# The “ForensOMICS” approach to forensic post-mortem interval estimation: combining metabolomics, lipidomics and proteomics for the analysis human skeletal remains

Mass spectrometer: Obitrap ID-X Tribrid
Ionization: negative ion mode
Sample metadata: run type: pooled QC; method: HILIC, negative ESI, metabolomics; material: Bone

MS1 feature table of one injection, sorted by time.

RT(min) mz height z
2.84 399.252 8.6e4 -
2.84 750.494 8.1e4 -
2.84 625.466 8.0e4 -
2.84 383.315 7.9e4 -
2.84 370.242 7.6e4 -
2.84 599.377 7.2e4 -
2.84 735.576 6.5e4 -
2.84 1111.002 6.4e4 -
2.84 441.280 6.1e4 -
2.84 625.514 5.8e4 -
2.84 533.290 5.6e4 -
2.84 675.462 5.0e4 -
2.84 687.429 4.8e4 -
2.84 540.364 4.6e4 -
2.84 431.189 4.5e4 -
2.84 449.360 4.4e4 -
2.85 722.486 1.7e5 1
2.85 436.378 1.4e5 1
2.85 463.341 9.8e4 -
2.85 676.472 9.3e4 -
2.85 606.473 8.7e4 -
2.85 553.409 6.3e4 -
2.85 776.510 6.3e4 -
2.85 396.205 5.5e4 -
2.85 657.457 5.1e4 -
2.86 371.315 2.1e5 1
2.86 659.472 2.1e5 1
2.86 665.461 1.6e5 1
2.86 374.130 1.6e5 -
2.86 823.590 1.6e5 1
2.86 440.282 1.6e5 -
2.86 594.375 1.5e5 -
2.86 579.411 1.3e5 1
2.86 601.393 1.2e5 -
2.86 482.358 1.1e5 1
2.86 701.591 1.1e5 -
2.86 840.308 1.1e5 1
2.86 741.604 1.0e5 -
2.86 469.284 9.8e4 -
2.86 469.351 8.7e4 -
2.86 353.162 7.9e4 -
2.86 624.482 7.6e4 -
2.86 908.295 7.0e4 -
2.86 450.296 5.3e4 -
2.86 386.289 4.9e4 -
2.86 369.185 4.9e4 -
2.86 492.403 4.4e4 -
2.87 693.483 1.8e5 1
2.87 513.377 1.5e5 1
2.87 806.623 1.5e5 -
2.87 588.895 1.3e5 -
2.87 397.330 1.2e5 -
2.87 605.440 1.2e5 -
2.87 547.435 1.1e5 -
2.87 421.280 1.1e5 -
2.87 897.719 1.1e5 1
2.87 421.297 1.1e5 -
2.87 446.904 1.1e5 -
2.87 775.180 1.1e5 -
2.87 417.132 1.0e5 -
2.87 514.891 1.0e5 -
2.87 776.182 9.5e4 1
2.87 924.736 9.4e4 -
2.87 641.425 9.3e4 1
2.87 439.340 9.1e4 -
2.87 594.396 9.1e4 -
2.87 640.449 8.9e4 -
2.87 613.393 8.9e4 -
2.87 406.305 8.5e4 -
2.87 505.334 8.4e4 -
2.87 795.559 8.2e4 -
2.87 551.429 8.2e4 -
2.87 367.320 7.7e4 -
2.87 376.128 7.4e4 -
2.87 548.438 7.4e4 -
2.87 765.577 7.0e4 -
2.87 866.600 6.9e4 -
2.87 373.238 6.7e4 -
2.87 435.346 6.7e4 -
2.87 741.476 6.4e4 -
2.87 519.404 6.4e4 -
2.87 692.480 6.3e4 -
2.87 561.377 6.3e4 -
2.87 605.476 6.2e4 -
2.87 353.304 6.1e4 -
2.87 821.607 5.5e4 -
2.87 644.379 5.1e4 -
2.87 519.369 4.8e4 -
2.87 811.551 4.4e4 -
2.87 459.196 4.3e4 -
2.88 470.357 1.1e5 -
2.88 471.379 7.6e4 -
2.88 684.269 7.1e4 -
2.88 691.477 5.5e4 -
2.88 807.557 5.1e4 -
2.88 861.606 4.5e4 -
2.89 827.585 1.5e5 1
2.89 503.373 1.1e5 1
2.89 557.366 6.3e4 -
2.89 752.256 6.1e4 -
2.89 636.446 5.2e4 -
2.89 375.133 4.8e4 -
2.90 567.410 1.3e5 -
2.90 631.455 7.1e4 -
2.90 499.362 6.7e4 -
2.90 489.320 6.5e4 -
2.90 397.305 5.9e4 -
2.90 590.476 5.3e4 -
2.90 620.409 5.3e4 -
2.90 777.512 5.0e4 -
2.90 461.361 4.7e4 -
2.90 753.474 4.3e4 -
2.91 727.435 2.1e5 -
2.91 616.282 1.7e5 1
2.91 627.408 1.5e5 1
2.91 491.317 1.4e5 -
2.91 923.733 1.3e5 -
2.91 879.577 1.3e5 1
2.91 537.320 1.3e5 -
2.91 377.242 1.2e5 -
2.91 474.156 1.1e5 -
2.91 422.111 1.1e5 -
2.91 851.585 1.1e5 -
2.91 451.341 8.9e4 -
2.91 865.599 7.6e4 -
2.91 453.335 7.1e4 -
2.91 854.604 7.1e4 -
2.91 822.577 6.8e4 -
2.91 429.177 6.5e4 -
2.91 475.325 6.4e4 -
2.91 743.492 6.3e4 -
2.91 453.319 6.0e4 -
2.91 508.374 5.9e4 -
2.91 463.377 5.7e4 -
2.91 607.382 5.4e4 -
2.91 530.358 5.2e4 -
2.91 536.349 4.7e4 -
2.91 1019.699 4.4e4 -
2.92 833.574 7.9e4 -
2.92 821.574 7.8e4 -
2.92 805.577 7.3e4 -
2.92 456.250 6.5e4 -
2.92 545.367 6.4e4 -
2.92 923.501 6.3e4 -
2.92 543.367 6.3e4 -
2.92 651.479 5.8e4 -
2.92 643.459 5.6e4 -
2.92 595.379 5.4e4 -
2.92 383.351 1.3e5 -
2.92 825.570 1.1e5 1
2.92 503.339 1.1e5 1
2.92 795.422 9.8e4 -
2.92 375.256 8.2e4 -
2.92 575.433 7.4e4 -
2.92 689.170 6.9e4 -
2.92 479.192 6.4e4 -
2.92 553.196 6.2e4 -
2.92 547.179 6.0e4 -
2.92 721.450 5.9e4 -
2.92 395.227 5.3e4 -
2.92 767.491 4.4e4 -
2.93 520.908 2.4e5 -
2.93 477.156 1.9e5 1
2.93 397.087 1.5e5 -
2.93 685.560 1.4e5 -
2.93 853.600 1.3e5 -
2.93 476.157 1.3e5 -
2.93 699.464 1.3e5 -
2.93 451.321 1.2e5 1
2.93 628.485 1.1e5 -
2.93 669.492 1.1e5 -
2.93 567.086 9.9e4 -
2.93 661.455 9.0e4 -
2.93 411.204 8.5e4 -
2.93 615.166 8.2e4 -
2.93 677.459 8.1e4 -
2.93 728.439 8.0e4 -
2.93 473.155 7.5e4 -
2.93 359.261 7.4e4 -
2.93 847.590 6.9e4 1
2.93 506.323 6.8e4 -
2.93 1104.969 5.9e4 -
2.93 611.477 5.6e4 1
2.93 621.183 5.6e4 -
2.93 863.584 5.5e4 -
2.93 859.586 5.5e4 -
2.93 379.320 5.1e4 -
2.93 391.250 4.9e4 -
2.93 414.320 4.6e4 -
2.93 649.467 4.5e4 -
2.94 641.516 2.4e5 1
2.94 455.248 2.2e5 -
2.94 585.484 2.0e5 1
2.94 604.459 1.4e5 -
2.94 660.398 1.4e5 1
2.94 494.292 1.3e5 -
2.94 417.221 1.2e5 -
2.94 646.424 1.2e5 1
2.94 580.383 1.1e5 -
2.94 606.544 1.1e5 -
